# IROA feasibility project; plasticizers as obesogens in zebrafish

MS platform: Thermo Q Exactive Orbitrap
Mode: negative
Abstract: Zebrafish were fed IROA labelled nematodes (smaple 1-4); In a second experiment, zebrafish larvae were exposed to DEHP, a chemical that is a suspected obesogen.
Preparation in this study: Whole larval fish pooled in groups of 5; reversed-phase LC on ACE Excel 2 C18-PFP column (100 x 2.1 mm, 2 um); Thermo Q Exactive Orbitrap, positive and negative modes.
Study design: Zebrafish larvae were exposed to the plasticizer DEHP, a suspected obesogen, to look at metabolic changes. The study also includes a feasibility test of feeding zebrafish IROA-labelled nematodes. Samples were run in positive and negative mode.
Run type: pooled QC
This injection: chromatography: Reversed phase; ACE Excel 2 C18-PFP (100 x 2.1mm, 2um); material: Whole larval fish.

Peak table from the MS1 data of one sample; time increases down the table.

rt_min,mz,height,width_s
2.34,89.011,1.2e5,2
2.36,89.074,1.9e5,2
2.36,88.899,1.4e5,1
2.37,89.076,1.3e5,2
2.38,173.009,4.6e5,5
2.38,242.943,9.6e4,8
2.38,129.019,1.9e5,5
2.39,198.936,1.0e5,9
2.40,146.939,8.1e4,9
2.40,88.901,6.9e4,2
2.41,89.010,1.7e5,18
2.42,190.928,8.2e4,8
2.44,219.014,8.1e4,4
2.44,263.004,7.6e4,3
2.45,197.068,1.8e5,5
2.45,89.075,1.1e5,2
2.45,140.150,7.3e4,2
2.46,241.022,3.1e5,3
2.47,194.049,1.5e5,3
2.47,132.995,1.3e5,5
2.48,136.108,1.0e5,5
2.48,148.954,8.5e4,11
2.48,117.019,1.2e5,5
2.49,174.077,1.5e5,6
2.49,131.090,1.9e5,6
2.49,304.034,8.3e4,8
2.50,198.074,5.6e5,7
2.50,260.046,3.3e5,8
2.50,146.946,6.6e4,186
2.50,266.062,7.1e4,7
2.53,89.075,2.1e5,3
2.54,88.899,1.8e5,1
2.55,89.076,1.6e5,2
2.56,171.041,1.2e5,5
2.57,128.071,3.2e5,4
2.58,155.082,2.5e5,4
2.58,222.044,1.1e5,3
2.58,89.075,1.3e5,1
2.58,88.899,1.3e5,1
2.63,88.965,1.6e5,17
2.63,89.075,1.5e5,1
2.63,88.899,1.4e5,1
2.68,89.075,1.7e5,3
2.68,88.899,1.3e5,3
2.70,89.010,1.6e5,8
2.70,147.066,1.1e5,8
2.70,88.901,8.2e4,1
2.71,88.966,1.7e5,2
2.72,88.899,1.2e5,1
2.72,89.074,1.6e5,1
2.77,89.075,2.1e5,3
2.77,279.038,5.2e5,5
2.77,88.899,1.7e5,2
2.77,305.063,8.5e4,4
2.77,357.055,8.4e4,4
2.78,111.019,9.3e4,5
2.78,167.046,2.8e5,5
2.78,311.050,1.1e5,4
2.79,89.010,1.6e5,19
2.83,89.075,1.4e5,1
2.83,88.901,9.1e4,2
2.83,225.062,8.6e4,17
2.85,88.965,1.6e5,7
2.88,160.043,9.5e4,6
2.89,164.927,9.1e4,62
2.89,115.040,3.9e5,9
2.90,233.103,8.8e4,7
2.91,88.899,1.3e5,2
2.92,161.045,4.5e5,10
2.92,137.036,2.1e5,5
2.94,89.075,1.5e5,1
2.97,89.075,1.5e5,1
2.97,88.901,1.4e5,2
2.99,190.928,8.9e4,47
3.01,146.939,8.5e4,48
3.03,88.965,1.7e5,7
3.04,89.074,1.4e5,2
3.05,147.066,9.2e4,4
3.08,89.075,1.8e5,2
3.08,88.899,1.8e5,1
3.09,172.061,8.4e4,4
3.09,89.023,5.5e5,4
3.09,88.965,1.7e5,5
3.11,89.010,1.8e5,4
3.12,88.899,1.6e5,3
3.12,151.026,5.3e5,4
3.13,89.075,2.3e5,2
3.14,88.901,1.4e5,2
3.17,89.023,5.4e5,10
3.18,89.010,1.7e5,15
3.18,309.010,1.1e5,5
3.18,287.026,2.7e5,4
3.18,166.013,7.9e4,5
3.21,145.051,7.1e4,11
3.23,88.899,1.4e5,2
3.23,89.075,1.9e5,2
3.24,88.901,1.4e5,2
3.25,242.943,1.1e5,47
3.26,89.076,8.7e4,4
3.30,240.928,8.8e4,48
3.33,89.024,4.5e5,3
3.35,89.075,1.9e5,1
3.35,88.899,1.4e5,1
3.36,316.041,7.8e4,8
3.36,89.023,4.4e5,72
3.37,292.045,2.2e5,6
3.37,156.996,7.4e4,3
3.38,242.067,3.4e5,5
3.38,88.965,1.8e5,8
3.38,100.988,1.5e5,5
3.38,224.056,1.0e5,5
3.38,196.062,6.7e4,5
3.38,389.143,1.3e5,4
3.38,88.901,9.8e4,1
3.38,231.135,7.6e4,3
3.38,132.995,2.6e5,7
3.38,310.025,2.1e5,7
3.38,133.014,1.7e5,7
3.38,210.971,1.2e5,7
3.38,354.015,9.7e4,6
3.38,445.093,8.8e4,4
3.38,296.058,7.6e4,4
3.39,236.057,6.6e4,4
3.39,198.077,1.1e5,5
3.39,361.140,7.3e4,4
3.39,131.998,6.5e4,6
3.40,238.025,1.6e5,7
3.40,249.057,9.5e4,8
3.40,128.980,8.6e4,253
3.44,89.075,1.6e5,2
3.44,89.010,1.7e5,5
3.45,204.980,1.3e5,5
3.45,131.035,6.6e4,4
3.45,144.066,1.3e5,7
3.45,177.023,1.1e5,5
3.46,89.075,2.4e5,2
3.46,88.901,1.1e5,3
3.47,88.899,2.0e5,2
3.47,100.988,9.1e4,57
3.50,72.992,1.8e5,13
3.51,188.986,7.1e4,5
3.53,88.965,1.7e5,13
3.54,121.030,1.2e5,35
3.55,88.902,1.0e5,1
3.55,89.075,2.3e5,1
3.56,89.010,1.7e5,4
3.56,88.899,1.9e5,4
3.57,90.992,3.2e5,3
3.59,197.068,1.6e5,5
3.59,115.040,3.3e5,5
3.59,191.056,3.3e5,5
3.60,161.045,8.5e4,5
3.62,145.051,4.2e5,11
3.62,89.075,1.6e5,3
3.63,89.076,1.1e5,2
3.64,90.992,3.2e5,18
3.65,89.074,1.2e5,2
3.66,88.901,1.1e5,2
3.68,228.959,2.5e5,250
3.70,117.056,1.2e5,5
3.71,89.076,7.8e4,2
3.73,89.075,2.2e5,2
3.74,88.899,1.8e5,3
3.78,114.056,1.0e5,5
3.82,88.901,9.2e4,2
3.84,89.074,1.5e5,1
3.84,88.899,1.3e5,2
3.88,89.075,2.1e5,1
3.88,88.902,6.8e4,2
3.88,88.899,1.7e5,1
3.88,72.992,1.9e5,40
3.88,89.076,6.7e4,2
3.92,89.075,1.9e5,2
3.93,88.899,1.5e5,2
3.95,89.010,1.8e5,24
3.96,88.966,1.4e5,1
3.97,188.913,6.8e4,149
3.98,167.021,8.7e4,5
4.00,90.992,3.1e5,7
4.02,89.075,1.8e5,1
4.02,185.043,1.0e5,6
4.02,88.902,1.1e5,1
4.06,88.965,1.8e5,16
4.07,89.075,1.6e5,2
4.08,88.899,1.3e5,3
4.11,88.901,8.1e4,2
4.11,89.076,7.7e4,3
4.12,89.010,1.8e5,6
4.13,334.920,7.6e4,241
4.14,90.992,3.4e5,3
4.15,89.074,1.4e5,1
4.15,88.899,1.4e5,1
4.26,89.075,1.3e5,1
4.28,89.075,1.9e5,1
4.29,88.899,1.4e5,1
4.31,89.010,1.7e5,4
4.33,90.992,3.5e5,14
4.35,89.011,1.1e5,1
4.38,89.076,8.7e4,1
4.40,89.075,1.5e5,2
4.41,143.035,7.1e4,11
4.41,88.901,9.7e4,1
4.41,89.009,1.7e5,4
4.43,90.992,3.4e5,9
4.46,88.965,1.8e5,20
4.46,89.075,1.8e5,2
4.47,88.901,1.5e5,1
4.48,88.899,1.1e5,2
4.50,89.011,1.3e5,2
4.52,89.075,1.5e5,3
4.54,146.961,2.1e5,236
4.54,89.076,8.3e4,3
4.57,232.902,8.1e4,247
4.57,262.935,2.5e5,237
4.59,218.946,2.6e5,235
4.60,89.074,1.7e5,1
4.60,88.899,1.3e5,1
4.61,89.010,1.9e5,6
4.62,89.075,1.9e5,1
4.62,88.899,1.4e5,2
4.63,88.902,9.3e4,3
4.63,132.038,6.8e4,6
4.64,199.023,7.0e4,6
4.65,89.075,1.9e5,2
4.65,88.899,1.5e5,2
4.71,89.076,9.2e4,3
4.75,84.990,1.2e5,285
4.76,89.074,1.4e5,2
4.76,202.941,6.9e4,241
4.76,88.900,1.2e5,2
4.77,172.940,1.8e5,236
4.79,418.904,1.1e5,252
4.80,89.075,2.1e5,1
4.80,88.899,1.4e5,3
4.84,216.929,1.1e5,255
4.85,117.056,1.5e5,7
4.87,88.899,1.8e5,3
4.90,89.075,2.3e5,1
4.90,88.902,1.0e5,2
4.90,232.028,9.6e4,6
4.96,197.056,1.4e5,7
4.97,208.065,8.3e4,6
4.98,89.009,1.9e5,3
4.98,89.075,1.5e5,2
4.99,88.965,1.8e5,4
4.99,89.076,2.0e5,1
4.99,88.901,1.2e5,1
5.01,89.075,1.2e5,1
5.03,312.942,1.9e5,262
5.03,240.928,9.0e4,167
5.05,89.074,1.3e5,1
5.05,88.899,1.3e5,1
5.06,88.966,1.6e5,2
5.08,89.010,1.8e5,11
5.09,178.984,1.2e5,243
5.11,89.075,1.7e5,3
5.11,88.901,1.0e5,4
5.12,382.098,2.5e5,10
5.12,232.974,1.3e5,25
5.13,132.995,7.2e4,22
5.13,90.992,3.4e5,46
5.14,100.988,1.0e5,83
5.14,88.966,1.6e5,1
5.20,89.075,1.8e5,2
5.21,156.975,4.5e5,273
5.21,89.024,2.0e5,3
5.22,88.899,1.6e5,2
5.23,117.056,1.2e5,6
5.26,89.024,2.0e5,49
5.26,88.965,1.7e5,5
5.26,92.007,6.6e4,131
5.27,89.075,1.5e5,1
5.27,88.901,1.5e5,1
5.29,186.965,9.3e4,247
5.29,89.010,1.7e5,6
5.33,204.980,1.7e5,10
5.35,89.075,2.2e5,1
5.35,88.899,1.7e5,3
5.36,88.901,1.7e5,1
5.37,89.075,2.3e5,3
5.37,88.965,1.8e5,6
5.39,89.009,1.6e5,3
5.44,89.075,1.2e5,2
5.44,89.010,1.7e5,13
5.46,89.011,1.2e5,2
5.47,88.899,1.2e5,2
5.51,88.965,1.7e5,7
5.51,181.036,9.0e4,7
5.52,182.045,3.8e5,7
5.54,88.899,1.2e5,2
5.54,89.075,1.6e5,2
5.58,88.901,8.1e4,4
5.63,88.901,6.8e4,1
5.63,88.965,1.5e5,5
5.67,89.075,1.7e5,1
5.67,88.899,1.3e5,2
5.67,88.902,7.8e4,2
5.68,88.965,1.6e5,9
5.70,89.076,1.2e5,1
5.70,185.043,7.5e4,6
5.74,208.065,5.3e5,6
5.74,85.004,4.6e5,15
5.75,175.061,1.2e5,5
5.77,198.936,1.3e5,170
5.82,89.075,2.0e5,2
5.82,88.899,1.4e5,2
5.83,85.004,5.0e5,4
5.83,88.901,1.0e5,3
5.84,89.075,1.7e5,1
5.86,245.114,1.2e5,4
5.88,89.011,8.0e4,2
5.88,89.075,1.4e5,2
5.89,88.899,1.3e5,1
5.90,257.100,8.6e4,3
5.91,161.045,8.3e4,5
5.91,175.014,7.4e4,5
5.91,71.050,6.5e4,5
5.91,185.043,4.8e5,5
5.91,247.014,1.6e5,5
5.91,229.033,1.5e5,5
5.91,88.965,1.4e5,7
5.92,131.035,1.2e5,5
5.95,92.025,7.4e4,5
5.95,89.075,1.3e5,1
5.96,88.899,1.3e5,3
5.96,324.073,6.5e4,3
5.96,147.066,1.1e5,4
5.96,103.014,7.2e4,96
5.98,88.966,1.2e5,3
5.98,89.074,9.7e4,1
6.02,88.899,1.1e5,1
6.03,257.078,1.7e5,3
6.04,89.075,1.4e5,1
6.04,303.084,1.2e5,2
6.04,88.901,7.7e4,3
6.05,148.025,1.3e5,60
6.05,92.025,8.4e4,3
6.06,131.035,7.8e4,4
6.09,99.019,7.2e4,15
6.09,267.074,5.2e5,2
6.11,92.025,9.3e4,4
6.11,88.966,9.4e4,5
6.13,92.025,8.7e4,1
6.14,89.074,8.5e4,2
6.14,180.052,1.1e5,2
6.14,190.928,9.5e4,169
6.15,142.087,8.5e4,4
6.16,83.024,2.1e5,14
6.16,169.098,7.4e4,4
6.16,242.943,1.3e5,166
6.16,92.025,1.0e5,2
6.18,159.066,1.8e5,3
6.20,271.031,1.4e5,2
6.21,89.074,1.1e5,1
6.22,89.076,1.1e5,1
6.22,99.019,1.0e5,7
6.22,88.899,9.7e4,3
6.23,92.025,1.1e5,4
6.24,132.995,1.1e5,4
6.24,92.007,6.7e4,53
6.24,219.088,4.8e5,2
6.24,413.101,1.4e5,3
6.24,238.079,1.4e5,4
6.24,419.119,7.0e4,4
6.25,114.019,2.0e5,94
6.25,97.004,1.2e5,5
6.25,338.020,8.4e4,5
6.25,226.072,7.0e4,3
6.25,130.014,3.7e5,68
6.25,103.003,3.0e5,64
6.25,89.024,2.0e5,13
6.25,351.133,1.9e5,4
6.25,118.015,1.4e5,87
6.25,112.004,1.3e5,64
6.25,180.066,1.3e5,3
6.25,222.030,1.3e5,4
6.25,316.068,1.0e5,3
6.25,144.030,8.0e4,63
6.25,165.069,7.6e4,3
6.25,146.010,7.3e4,46
6.25,255.048,7.0e4,3
6.26,294.029,4.1e5,5
6.26,147.045,2.1e5,4
6.26,276.049,1.7e5,5
6.26,138.031,1.6e5,53
6.26,132.030,1.3e5,82
6.26,102.019,1.2e5,80
6.26,92.007,7.9e4,7
6.26,84.008,3.1e5,92
6.26,300.046,1.5e5,5
6.26,75.008,1.3e5,88
6.26,261.091,2.7e5,2
6.26,166.077,8.9e4,4
6.27,112.999,8.7e4,118
6.27,88.966,8.6e4,4
6.28,139.015,7.5e4,67
6.28,141.019,2.1e5,3
6.28,92.025,1.1e5,2
6.28,362.017,6.7e4,6
6.29,169.026,7.0e4,61
